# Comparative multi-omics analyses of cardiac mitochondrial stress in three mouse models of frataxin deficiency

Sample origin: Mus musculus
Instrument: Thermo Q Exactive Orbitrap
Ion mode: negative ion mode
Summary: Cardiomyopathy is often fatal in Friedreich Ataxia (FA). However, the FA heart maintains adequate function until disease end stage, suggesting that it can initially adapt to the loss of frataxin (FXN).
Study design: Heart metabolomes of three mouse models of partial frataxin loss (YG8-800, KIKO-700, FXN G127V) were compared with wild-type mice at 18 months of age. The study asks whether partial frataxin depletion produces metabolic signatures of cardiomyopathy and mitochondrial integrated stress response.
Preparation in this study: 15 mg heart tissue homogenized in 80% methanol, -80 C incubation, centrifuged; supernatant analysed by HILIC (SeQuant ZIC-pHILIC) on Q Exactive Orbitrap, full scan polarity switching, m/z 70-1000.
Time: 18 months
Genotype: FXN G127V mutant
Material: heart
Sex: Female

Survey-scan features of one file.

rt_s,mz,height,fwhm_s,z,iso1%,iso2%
654,208.934,1.1e6,12,-,-,-
655,129.019,1.7e6,29,1,7,-
655,377.085,1.5e6,15,1,13,35
655,225.099,7.5e5,12,1,11,-
655,112.999,4.2e5,167,-,-,-
655,307.115,3.6e5,16,1,12,-
655,161.057,3.4e5,11,-,-,-
655,318.076,3.2e5,11,1,15,-
655,122.025,2.9e5,164,-,-,-
655,148.061,2.6e5,11,-,-,-
656,74.025,7.2e6,5,1,3,-
656,165.040,2.4e6,15,1,6,-
656,214.048,2.1e6,11,1,6,1
656,98.967,7.1e5,21,-,-,-
656,154.062,5.2e5,18,1,8,-
656,305.045,3.3e5,23,1,13,-
657,80.917,6.3e5,12,-,-,-
657,78.919,5.6e5,15,-,-,-
657,145.014,4.8e5,24,-,-,-
657,99.009,2.8e5,23,-,-,-
657,421.035,2.1e5,12,1,14,98
657,140.012,2.1e5,8,-,-,-
657,176.056,1.8e5,19,-,-,-
659,104.035,1.4e7,7,1,3,1
659,210.065,6.2e5,8,1,5,36
659,72.009,2.6e5,16,-,-,-
659,321.130,2.5e5,13,1,14,-
660,174.088,3.6e6,17,1,6,-
660,88.004,1.2e6,234,-,-,-
660,131.082,1.0e6,17,1,6,-
660,424.033,4.7e5,7,1,14,-
660,254.015,2.4e5,8,-,-,-
660,256.012,2.4e5,7,-,-,-
661,75.009,7.9e5,31,-,-,-
661,471.070,3.0e5,10,-,-,-
661,281.027,2.5e5,10,-,-,-
661,404.014,2.4e5,11,1,14,39
662,521.151,2.8e5,12,1,22,-
662,427.979,2.0e5,7,-,-,-
662,425.982,1.9e5,7,-,-,-
663,299.038,5.0e5,14,-,-,-
665,664.117,7.6e6,13,1,25,6
665,693.118,3.0e6,12,1,26,6
665,73.794,3.2e5,13,-,-,-
666,346.056,3.3e7,14,1,10,2
666,538.083,2.1e5,12,1,24,-
667,89.024,7.9e6,6,-,-,-
667,117.019,1.5e6,42,-,-,-
667,88.004,1.2e6,22,-,-,-
667,75.009,7.3e5,17,-,-,-
667,116.035,6.3e5,429,-,-,-
667,101.024,4.7e5,16,-,-,-
668,218.035,1.9e5,13,-,-,-
669,346.073,1.7e5,16,-,-,-
671,529.122,2.7e5,10,1,21,-
672,168.043,1.4e6,12,1,5,-
672,286.060,1.2e6,14,1,9,5
673,242.080,2.8e6,12,1,7,-
673,653.139,1.4e6,11,1,26,8
673,377.113,4.3e5,13,1,18,-
674,114.020,2.8e5,15,-,-,-
674,155.002,2.7e5,8,-,-,-
674,102.020,2.2e5,420,-,-,-
679,306.076,2.5e7,16,1,11,4
679,89.024,7.6e6,19,-,-,-
679,119.035,2.6e6,124,-,-,-
679,88.040,8.1e5,13,-,-,-
679,122.025,3.1e5,25,-,-,-
680,141.017,1.2e6,25,-,-,-
680,613.160,6.3e5,11,1,23,9
682,328.058,3.3e5,17,1,13,-
682,635.142,1.9e5,10,1,25,-
683,431.091,2.1e5,14,1,15,-
684,195.051,2.1e6,14,1,7,2
684,324.094,9.2e5,13,1,14,3
684,75.009,7.7e5,8,-,-,-
684,175.025,7.3e5,11,1,8,-
684,87.009,5.4e5,12,-,-,-
684,155.001,2.8e5,16,-,-,-
685,146.046,9.3e7,5,-,-,-
685,99.009,2.5e5,25,-,-,-
685,267.065,1.9e5,16,-,-,-
686,130.087,4.1e5,48,-,-,-
688,88.004,1.1e6,69,-,-,-
688,114.020,3.0e5,11,-,-,-
689,117.019,1.4e6,6,-,-,-
689,196.028,1.2e6,12,1,6,5
689,147.043,6.8e5,13,-,-,-
689,112.999,3.7e5,10,-,-,-
689,133.052,3.4e5,40,-,-,-
689,168.027,2.0e5,17,-,-,-
690,146.046,1.7e8,11,1,6,1
690,102.056,4.0e6,8,1,5,-
691,293.099,2.1e5,13,1,8,-
691,331.046,2.0e5,13,1,8,-
691,228.049,1.9e5,16,-,-,-
692,315.081,1.2e6,12,1,12,-
692,308.098,4.5e5,10,-,-,-
694,128.035,1.8e7,36,1,0,1
694,286.060,4.5e6,12,1,8,5
